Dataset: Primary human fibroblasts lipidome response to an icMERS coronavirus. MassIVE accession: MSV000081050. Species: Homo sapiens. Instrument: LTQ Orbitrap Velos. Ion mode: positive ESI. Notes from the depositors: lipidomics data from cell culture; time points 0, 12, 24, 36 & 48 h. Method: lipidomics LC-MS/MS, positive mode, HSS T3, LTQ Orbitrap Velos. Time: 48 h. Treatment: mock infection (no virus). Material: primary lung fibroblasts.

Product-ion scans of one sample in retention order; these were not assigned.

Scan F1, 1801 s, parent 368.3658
132.165: 3, 308.167: 3, 312.371: 4, 324.992: 3,
326.342: 6, 333.352: 4, 340.371: 100, 341.231: 7,
350.313: 44, 351.269: 12

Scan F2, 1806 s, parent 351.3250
109.068: 8, 125.007: 12, 137.086: 8, 231.218: 7,
239.267: 11, 275.299: 8, 291.286: 7, 293.321: 18,
315.306: 16, 333.342: 100

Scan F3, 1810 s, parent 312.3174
136.040: 3, 137.122: 3, 164.103: 3, 200.195: 3,
228.237: 3, 252.067: 4, 254.312: 5, 256.311: 3,
277.302: 55, 295.330: 100

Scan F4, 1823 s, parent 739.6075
381.173: 22, 399.427: 100, 555.288: 28, 567.647: 21,
641.604: 42, 647.531: 40, 665.792: 71, 681.509: 44,
707.977: 21, 721.622: 56

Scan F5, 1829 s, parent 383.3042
97.090: 6, 123.047: 5, 243.127: 6, 323.342: 19,
327.138: 13, 341.408: 10, 347.366: 7, 355.429: 22,
365.401: 100, 366.423: 7

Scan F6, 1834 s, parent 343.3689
81.044: 13, 95.063: 17, 110.051: 18, 111.109: 14,
112.100: 11, 251.302: 10, 287.310: 100, 293.244: 22,
298.353: 12, 311.335: 75

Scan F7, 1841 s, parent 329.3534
98.984: 100, 149.059: 5, 174.992: 8, 226.886: 17,
236.008: 6, 255.121: 11, 255.879: 6, 268.265: 17,
271.864: 6

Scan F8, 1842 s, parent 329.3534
175.041: 26, 237.215: 13, 251.027: 66, 253.025: 100,
255.180: 28, 270.300: 13, 273.233: 31, 284.339: 84,
311.238: 62, 312.281: 24

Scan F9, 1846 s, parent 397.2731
123.074: 8, 151.049: 8, 309.239: 7, 319.365: 10,
323.209: 100, 337.310: 12, 341.099: 17, 351.258: 8,
379.356: 75, 380.402: 11

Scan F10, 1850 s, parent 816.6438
97.101: 4, 111.117: 3, 117.091: 5, 125.000: 4,
128.953: 2, 133.086: 45, 177.113: 10, 184.074: 100,
185.077: 9, 532.514: 2

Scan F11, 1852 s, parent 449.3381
351.323: 6, 375.407: 7, 389.268: 11, 391.303: 16,
393.199: 74, 403.282: 7, 404.331: 6, 431.374: 100,
432.372: 12, 440.795: 6

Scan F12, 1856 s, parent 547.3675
386.404: 12, 445.470: 16, 462.284: 12, 487.513: 27,
489.589: 39, 501.508: 12, 511.717: 27, 528.952: 37,
529.761: 100, 530.540: 81

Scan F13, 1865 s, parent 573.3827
488.124: 18, 513.459: 33, 514.511: 26, 515.485: 43,
529.411: 24, 537.627: 20, 555.378: 100, 556.344: 48,
564.636: 47, 567.270: 27

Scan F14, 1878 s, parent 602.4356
507.431: 19, 515.428: 100, 517.362: 38, 542.225: 29,
543.374: 19, 556.224: 26, 567.333: 19, 584.551: 85,
585.488: 76, 593.433: 44

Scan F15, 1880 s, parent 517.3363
347.141: 3, 348.145: 12, 349.148: 13, 403.204: 9,
404.207: 59, 405.210: 100, 443.263: 1, 460.270: 14,
461.273: 56, 517.336: 10

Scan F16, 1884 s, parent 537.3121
281.084: 15, 463.182: 11, 477.263: 14, 489.441: 8,
504.276: 51, 505.453: 8, 519.615: 85, 520.268: 100,
521.331: 15, 528.571: 10

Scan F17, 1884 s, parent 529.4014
211.052: 9, 267.115: 19, 361.157: 8, 417.219: 100,
473.282: 96

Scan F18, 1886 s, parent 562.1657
270.244: 8, 274.219: 6, 361.286: 100, 362.289: 21,
379.294: 10, 403.203: 10, 404.208: 39, 405.210: 25,
460.270: 22, 461.273: 27

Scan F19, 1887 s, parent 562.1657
361.357: 36, 362.380: 8, 501.547: 3, 502.457: 3,
515.569: 8, 516.406: 63, 517.394: 100, 543.505: 7,
544.529: 10, 554.157: 4

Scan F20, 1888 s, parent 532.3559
253.201: 15, 447.103: 18, 472.219: 19, 473.654: 27,
474.398: 18, 475.312: 14, 476.374: 58, 489.405: 15,
514.550: 52, 515.493: 100

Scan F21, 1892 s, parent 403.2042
149.064: 3, 283.320: 6, 291.181: 5, 329.283: 16,
343.280: 3, 347.178: 100, 348.137: 6, 384.450: 4,
385.433: 12, 386.361: 5

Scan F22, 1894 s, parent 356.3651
90.062: 15, 259.240: 10, 268.248: 6, 272.247: 6,
298.977: 8, 300.344: 28, 324.362: 39, 328.298: 13,
338.330: 100, 339.364: 34

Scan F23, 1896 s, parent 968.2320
340.071: 17, 594.202: 100, 612.215: 41, 858.638: 4,
882.897: 2, 902.299: 3, 908.462: 2, 932.626: 3,
950.242: 2, 951.259: 4

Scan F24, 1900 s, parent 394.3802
150.973: 10, 169.122: 11, 226.288: 11, 260.301: 27,
281.229: 10, 336.406: 40, 376.439: 100, 377.334: 47,
386.037: 18, 394.385: 27

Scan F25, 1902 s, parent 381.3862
95.085: 56, 97.101: 62, 109.101: 67, 113.060: 45,
123.116: 41, 137.133: 58, 212.120: 37, 340.883: 37,
363.328: 100, 381.389: 75

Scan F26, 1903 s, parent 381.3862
109.140: 7, 164.977: 9, 321.343: 23, 322.298: 8,
323.371: 14, 335.371: 6, 336.384: 56, 345.363: 25,
363.328: 100, 364.365: 26

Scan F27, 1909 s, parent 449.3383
375.415: 10, 389.390: 16, 391.345: 9, 404.362: 8,
406.297: 8, 408.342: 17, 413.416: 10, 431.410: 100,
432.382: 15, 433.095: 8

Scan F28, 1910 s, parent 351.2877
125.077: 11, 151.146: 8, 165.150: 11, 189.130: 11,
267.222: 7, 293.352: 10, 295.295: 9, 309.219: 12,
315.374: 18, 333.329: 100

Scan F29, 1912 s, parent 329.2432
175.047: 23, 197.128: 13, 250.974: 39, 253.041: 100,
255.150: 14, 268.211: 31, 273.055: 28, 287.246: 18,
311.122: 82, 312.211: 23

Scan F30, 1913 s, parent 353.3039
108.968: 9, 111.082: 15, 123.020: 15, 149.109: 11,
151.161: 12, 191.146: 20, 293.241: 8, 309.369: 11,
335.381: 100, 336.392: 15

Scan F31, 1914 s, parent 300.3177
179.069: 8, 189.114: 11, 203.220: 13, 213.147: 7,
218.802: 7, 241.023: 8, 278.711: 14, 282.216: 100,
283.268: 74, 291.836: 18

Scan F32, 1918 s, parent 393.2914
113.046: 32, 114.039: 23, 148.968: 74, 149.943: 64,
150.985: 47, 279.262: 26, 280.178: 61, 281.166: 100,
375.340: 33, 376.371: 24

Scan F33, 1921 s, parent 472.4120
345.271: 43, 346.326: 100, 387.409: 24, 414.434: 24,
417.391: 38, 426.670: 17, 427.514: 47, 454.537: 62,
455.459: 89, 464.395: 16

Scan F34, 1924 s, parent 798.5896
103.948: 4, 146.981: 6, 151.200: 4, 164.921: 18,
184.074: 100, 207.998: 14, 208.813: 4, 263.176: 4,
562.014: 5, 739.550: 7

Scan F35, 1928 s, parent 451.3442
151.115: 8, 391.346: 11, 392.217: 17, 393.430: 13,
406.274: 8, 410.261: 20, 415.373: 8, 419.449: 13,
433.383: 100, 434.346: 15

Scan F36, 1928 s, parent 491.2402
100.112: 2, 206.978: 2, 207.976: 3, 208.984: 5,
223.978: 9, 224.979: 100, 371.185: 2, 487.210: 10,
489.225: 35, 491.241: 56

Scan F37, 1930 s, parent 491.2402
206.970: 13, 329.282: 20, 431.447: 40, 433.436: 33,
445.529: 17, 455.538: 14, 456.515: 15, 472.965: 40,
473.652: 100, 474.401: 74

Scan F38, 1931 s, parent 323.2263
97.095: 39, 109.107: 71, 179.228: 54, 221.282: 50,
225.233: 69, 239.244: 40, 263.119: 100, 277.329: 40,
287.333: 70, 304.706: 41

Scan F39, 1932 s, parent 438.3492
378.183: 3, 382.374: 2, 383.226: 2, 391.237: 3,
392.371: 20, 393.314: 100, 394.476: 2, 396.379: 2,
420.375: 20, 421.375: 21

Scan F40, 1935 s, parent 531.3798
213.031: 5, 269.094: 3, 292.203: 20, 307.111: 6,
363.164: 27, 419.199: 100, 475.262: 30, 512.423: 7,
513.426: 5, 516.402: 4

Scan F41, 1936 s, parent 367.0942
95.085: 65, 97.101: 63, 109.102: 66, 123.117: 100,
167.104: 53, 226.219: 50, 282.278: 56, 311.165: 52,
349.216: 71, 349.347: 59

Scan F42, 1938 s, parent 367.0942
269.222: 10, 282.354: 11, 307.199: 22, 309.093: 100,
311.219: 16, 325.230: 8, 339.322: 13, 340.090: 32,
349.349: 86, 350.075: 11

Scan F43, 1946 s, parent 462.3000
120.982: 13, 121.978: 3, 137.001: 29, 138.993: 28,
148.989: 5, 162.009: 100, 163.004: 46, 178.028: 72,
179.036: 58, 179.996: 1

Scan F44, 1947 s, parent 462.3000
120.961: 3, 121.956: 2, 136.888: 18, 161.053: 2,
161.922: 40, 177.951: 100, 178.973: 15, 405.345: 4,
443.659: 3, 445.258: 17

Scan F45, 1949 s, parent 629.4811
345.280: 31, 356.397: 47, 453.515: 23, 481.871: 23,
511.414: 29, 530.678: 42, 569.572: 21, 571.476: 65,
611.552: 100, 612.519: 69

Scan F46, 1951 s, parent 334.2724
107.134: 24, 109.123: 17, 136.076: 14, 143.017: 14,
180.185: 15, 206.152: 19, 232.198: 42, 276.140: 18,
316.329: 100, 317.244: 45

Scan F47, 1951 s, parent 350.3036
117.856: 1, 123.118: 2, 152.037: 1, 194.834: 1,
313.852: 1, 320.293: 100, 344.929: 2, 350.306: 82

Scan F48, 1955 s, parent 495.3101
109.101: 7, 257.152: 9, 327.079: 37, 383.142: 43,
419.310: 7, 439.205: 23, 460.246: 7, 475.889: 7,
477.479: 8, 495.307: 100

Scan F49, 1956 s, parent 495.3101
299.346: 6, 413.448: 20, 421.451: 10, 432.125: 7,
435.226: 11, 439.257: 82, 449.415: 6, 459.433: 7,
477.365: 100, 478.494: 25

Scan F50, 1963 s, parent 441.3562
315.294: 8, 339.278: 7, 367.455: 13, 381.258: 42,
382.358: 10, 383.349: 10, 385.258: 100, 399.182: 6,
423.351: 28, 424.506: 42

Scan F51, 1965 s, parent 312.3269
199.210: 25, 226.238: 17, 252.221: 20, 256.252: 17,
257.266: 46, 266.206: 21, 267.313: 47, 276.306: 26,
294.348: 100, 295.258: 54

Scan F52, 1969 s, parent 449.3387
329.300: 6, 389.429: 15, 391.394: 10, 393.313: 9,
403.494: 7, 408.313: 9, 413.469: 7, 431.405: 100,
432.443: 11, 433.446: 6

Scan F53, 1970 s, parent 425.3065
219.214: 9, 267.265: 11, 301.296: 5, 313.283: 6,
323.186: 7, 341.250: 28, 369.265: 100, 381.449: 7,
407.434: 28, 408.440: 24

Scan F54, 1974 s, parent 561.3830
251.217: 19, 367.313: 29, 439.305: 29, 456.450: 20,
476.403: 33, 477.562: 21, 503.541: 29, 542.754: 32,
543.394: 100, 544.411: 49

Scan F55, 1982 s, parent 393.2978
148.945: 27, 150.022: 39, 151.043: 28, 279.162: 17,
280.178: 30, 281.227: 68, 335.352: 37, 357.422: 18,
375.426: 100, 376.270: 49

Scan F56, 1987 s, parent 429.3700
317.235: 13, 318.855: 53, 341.013: 85, 342.050: 13,
371.063: 23, 373.329: 16, 384.723: 19, 402.158: 21,
411.379: 100, 412.365: 16

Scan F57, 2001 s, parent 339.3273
81.035: 7, 111.102: 6, 137.087: 5, 139.182: 5,
225.260: 11, 293.210: 5, 303.327: 16, 307.352: 7,
321.282: 100, 322.287: 7

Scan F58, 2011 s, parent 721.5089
184.128: 100, 466.463: 19, 538.472: 19, 597.508: 37,
606.649: 80, 609.458: 19, 636.463: 29, 661.804: 43,
703.795: 98, 704.627: 43

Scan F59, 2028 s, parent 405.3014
113.034: 44, 127.011: 35, 141.021: 35, 148.957: 31,
247.148: 36, 261.144: 51, 265.121: 32, 275.206: 45,
289.251: 35, 387.363: 100

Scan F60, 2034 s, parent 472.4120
248.125: 9, 277.280: 8, 362.178: 11, 387.002: 15,
409.486: 10, 412.223: 21, 417.235: 43, 427.334: 15,
454.474: 42, 455.372: 100

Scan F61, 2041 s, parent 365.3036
151.105: 57, 165.121: 71, 179.133: 57, 195.180: 57,
231.185: 54, 305.267: 86, 307.223: 88, 309.344: 66,
319.356: 77, 329.310: 100

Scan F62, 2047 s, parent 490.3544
329.237: 21, 358.381: 6, 391.295: 5, 419.782: 6,
445.663: 5, 455.477: 23, 460.733: 7, 472.379: 34,
473.373: 100, 481.913: 15

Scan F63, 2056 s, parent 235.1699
118.017: 100, 123.104: 5, 151.109: 8, 163.029: 4,
175.180: 4, 179.154: 15, 193.129: 12, 199.174: 8,
207.212: 12, 217.221: 38

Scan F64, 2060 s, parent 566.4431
369.404: 100, 435.452: 5, 503.455: 5, 506.313: 9,
507.666: 9, 508.695: 4, 521.532: 4, 530.781: 4,
548.517: 28, 549.506: 29

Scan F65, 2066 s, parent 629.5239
363.275: 2, 431.338: 18, 461.336: 2, 475.401: 8,
487.400: 3, 517.399: 33, 543.463: 7, 557.479: 1,
614.501: 2, 629.524: 100

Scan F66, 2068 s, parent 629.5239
364.267: 3, 431.355: 23, 461.382: 6, 475.443: 8,
487.439: 8, 500.451: 1, 517.440: 100, 543.511: 16,
599.535: 3, 614.521: 2

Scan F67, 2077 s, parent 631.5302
432.340: 6, 433.344: 4, 475.399: 3, 476.404: 9,
477.407: 4, 518.402: 12, 519.404: 12, 544.467: 3,
545.470: 3, 631.531: 100

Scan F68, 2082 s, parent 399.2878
199.046: 16, 225.141: 4, 255.195: 16, 273.149: 5,
299.145: 100, 325.300: 3, 339.318: 5, 353.326: 5,
381.340: 42, 382.414: 9

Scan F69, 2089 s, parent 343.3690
139.019: 13, 183.157: 29, 191.098: 17, 211.090: 18,
240.199: 100, 243.258: 19, 244.994: 14, 301.296: 14,
311.251: 18, 325.260: 72

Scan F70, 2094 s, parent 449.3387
123.102: 12, 207.140: 9, 321.356: 7, 349.417: 8,
389.432: 28, 391.148: 8, 393.430: 7, 404.351: 9,
413.466: 9, 431.396: 100

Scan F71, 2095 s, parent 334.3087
208.088: 56, 218.119: 81, 249.304: 45, 264.316: 57,
274.259: 76, 278.330: 100, 290.763: 33, 292.264: 64,
298.293: 62, 306.313: 28

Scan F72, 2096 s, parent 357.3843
145.082: 4, 150.962: 5, 177.185: 4, 233.166: 4,
245.177: 5, 247.280: 6, 297.208: 9, 299.265: 4,
325.269: 10, 340.420: 100

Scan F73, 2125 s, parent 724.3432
541.801: 35, 599.720: 36, 637.454: 29, 639.433: 35,
665.174: 44, 665.956: 33, 666.565: 44, 680.428: 32,
706.630: 100, 707.622: 69

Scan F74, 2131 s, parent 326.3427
98.984: 2, 128.954: 1, 164.921: 2, 182.197: 1,
215.072: 1, 224.978: 3, 266.007: 4, 266.988: 8,
270.283: 2, 326.342: 100

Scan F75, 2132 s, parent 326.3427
183.119: 10, 192.167: 8, 200.062: 10, 205.073: 9,
250.976: 100, 266.098: 19, 267.232: 13, 284.239: 17,
308.247: 71, 309.212: 41

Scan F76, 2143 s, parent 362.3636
135.099: 56, 162.031: 49, 177.992: 59, 207.026: 42,
217.270: 60, 243.187: 77, 252.192: 82, 283.323: 53,
307.201: 100, 327.215: 76

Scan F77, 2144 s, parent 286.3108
124.920: 20, 154.100: 19, 155.152: 17, 177.075: 48,
204.987: 16, 227.102: 57, 241.262: 41, 243.302: 33,
244.099: 42, 269.155: 100

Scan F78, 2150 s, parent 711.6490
552.492: 33, 587.705: 57, 626.727: 40, 652.528: 67,
653.533: 57, 667.377: 30, 676.592: 39, 693.571: 100,
694.580: 29, 703.747: 30

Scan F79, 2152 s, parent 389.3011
132.081: 30, 137.115: 39, 150.936: 19, 203.222: 20,
329.302: 19, 331.216: 33, 343.368: 24, 351.281: 21,
353.388: 23, 372.435: 100

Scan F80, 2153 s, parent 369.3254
108.104: 1, 143.969: 1, 158.179: 1, 192.083: 1,
192.851: 1, 306.032: 1, 324.324: 1, 327.079: 1,
351.346: 6, 369.325: 100

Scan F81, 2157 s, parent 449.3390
123.015: 7, 365.403: 9, 389.318: 56, 391.373: 20,
393.217: 16, 404.390: 14, 406.006: 8, 407.452: 8,
413.507: 15, 431.466: 100

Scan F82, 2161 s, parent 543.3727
483.383: 28, 485.484: 24, 487.392: 16, 496.375: 26,
498.487: 19, 507.453: 13, 508.353: 71, 525.522: 100,
526.492: 78, 528.219: 14

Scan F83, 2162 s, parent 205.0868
109.118: 34, 120.943: 40, 131.923: 33, 149.133: 79,
162.929: 78, 164.921: 75, 181.092: 35, 184.817: 41,
187.925: 100

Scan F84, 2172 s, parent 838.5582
183.959: 6, 461.230: 4, 485.320: 5, 653.629: 36,
753.122: 5, 778.717: 10, 779.667: 100, 804.729: 12,
820.699: 41, 838.546: 7

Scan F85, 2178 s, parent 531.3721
296.839: 36, 311.041: 16, 341.357: 22, 371.237: 22,
449.026: 28, 457.346: 15, 471.230: 40, 472.142: 17,
496.462: 32, 513.374: 100

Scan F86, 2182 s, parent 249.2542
118.098: 28, 132.038: 100, 161.090: 4, 176.113: 4,
189.063: 1, 203.090: 3, 207.233: 2, 220.223: 2,
231.112: 14, 232.092: 2

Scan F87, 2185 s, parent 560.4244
213.122: 18, 473.406: 100, 497.573: 16, 501.472: 22,
515.259: 90, 518.381: 15, 525.450: 16, 542.534: 69,
543.424: 100, 551.086: 17

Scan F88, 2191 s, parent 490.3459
372.330: 11, 406.180: 16, 430.464: 25, 443.512: 13,
444.518: 10, 454.876: 9, 455.539: 15, 472.549: 100,
473.510: 82, 482.527: 11

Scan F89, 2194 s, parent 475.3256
306.135: 5, 307.137: 5, 361.193: 10, 362.197: 62,
363.200: 100, 418.260: 25, 419.263: 91, 475.324: 19

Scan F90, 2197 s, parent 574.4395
311.333: 27, 473.359: 39, 475.657: 28, 489.487: 75,
514.286: 28, 515.623: 26, 516.575: 35, 518.360: 49,
556.571: 100, 557.556: 85

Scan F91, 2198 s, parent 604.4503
132.040: 100, 447.290: 5, 463.556: 6, 469.097: 5,
473.356: 21, 519.511: 7, 545.435: 6, 561.290: 5,
586.401: 36, 587.490: 21

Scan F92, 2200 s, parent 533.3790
448.192: 11, 457.407: 5, 459.558: 12, 473.455: 100,
474.413: 31, 475.449: 7, 509.141: 6, 515.479: 36,
516.515: 7, 525.034: 13

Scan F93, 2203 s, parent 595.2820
221.245: 2, 239.267: 58, 322.046: 44, 535.576: 2,
537.570: 2, 550.648: 3, 575.551: 3, 576.614: 6,
577.703: 33, 578.353: 100

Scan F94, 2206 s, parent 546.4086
403.298: 8, 427.483: 8, 460.885: 21, 470.497: 7,
473.412: 65, 483.404: 13, 501.570: 8, 511.415: 10,
528.446: 47, 529.393: 100

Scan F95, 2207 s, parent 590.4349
383.460: 16, 394.386: 14, 395.321: 35, 396.290: 23,
441.651: 11, 530.564: 8, 531.372: 7, 555.443: 9,
572.578: 50, 573.536: 100

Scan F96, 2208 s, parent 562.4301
329.139: 18, 461.407: 16, 467.225: 86, 476.469: 15,
477.379: 13, 504.456: 14, 518.985: 16, 526.581: 26,
544.543: 100, 545.619: 32

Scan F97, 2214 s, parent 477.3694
237.226: 6, 251.131: 8, 300.325: 8, 417.119: 11,
419.298: 12, 420.397: 10, 421.392: 16, 432.072: 10,
459.416: 100, 460.415: 49

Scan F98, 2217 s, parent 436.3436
324.139: 2, 325.006: 1, 362.372: 2, 363.758: 2,
390.129: 5, 391.330: 100, 392.123: 3, 418.431: 14,
419.362: 55, 428.045: 2

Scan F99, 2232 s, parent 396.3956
306.313: 5, 311.284: 11, 323.262: 7, 336.368: 5,
337.293: 9, 350.384: 18, 366.453: 5, 378.444: 100,
379.409: 39, 380.210: 4

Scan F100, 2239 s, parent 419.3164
85.071: 23, 113.135: 10, 127.018: 83, 141.134: 12,
149.014: 8, 261.134: 11, 275.087: 100, 289.063: 10,
293.171: 35, 401.455: 7
